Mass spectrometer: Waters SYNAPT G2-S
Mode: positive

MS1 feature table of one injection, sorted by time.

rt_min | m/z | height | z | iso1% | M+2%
6.11 | 285.299 | 1.3e2 | - | - | -
6.12 | 268.907 | 2.8e2 | - | - | -
6.12 | 173.926 | 1.2e2 | - | - | -
6.13 | 191.936 | 4.1e2 | - | - | -
6.13 | 121.023 | 9.4e1 | - | - | -
6.15 | 201.105 | 2.7e2 | - | - | -
6.15 | 179.063 | 2.5e2 | - | - | -
6.15 | 199.176 | 2.5e2 | - | - | -
6.15 | 223.091 | 1.9e2 | - | - | -
6.15 | 154.976 | 1.5e2 | - | - | -
6.15 | 219.895 | 1.5e2 | - | - | -
6.15 | 123.073 | 9.0e1 | - | - | -
6.16 | 281.100 | 2.4e2 | - | - | -
6.16 | 192.152 | 2.4e2 | - | - | -
6.16 | 122.053 | 1.8e2 | - | - | -
6.16 | 126.980 | 1.7e2 | - | - | -
6.17 | 130.961 | 4.7e2 | - | - | -
6.17 | 170.973 | 4.0e2 | - | - | -
6.17 | 372.263 | 3.7e2 | - | - | -
6.17 | 365.161 | 3.6e2 | - | - | -
6.17 | 161.006 | 2.9e2 | - | - | -
6.17 | 174.142 | 1.9e2 | - | - | -
6.17 | 144.977 | 1.6e2 | - | - | -
6.17 | 134.935 | 1.4e2 | - | - | -
6.17 | 154.984 | 1.3e2 | - | - | -
6.18 | 293.109 | 2.5e2 | - | - | -
6.18 | 246.860 | 1.6e2 | - | - | -
6.18 | 136.069 | 1.6e2 | - | - | -
6.18 | 135.986 | 1.6e2 | - | - | -
6.18 | 136.105 | 1.4e2 | - | - | -
6.18 | 133.078 | 1.3e2 | - | - | -
6.20 | 197.123 | 2.8e2 | - | - | -
6.20 | 344.232 | 2.2e2 | - | - | -
6.20 | 142.954 | 1.2e2 | - | - | -
6.21 | 103.948 | 3.1e2 | - | - | -
6.21 | 135.074 | 2.1e2 | - | - | -
6.21 | 182.185 | 1.6e2 | - | - | -
6.21 | 160.958 | 1.2e2 | - | - | -
6.23 | 126.965 | 3.5e2 | - | - | -
6.23 | 268.911 | 3.2e2 | - | - | -
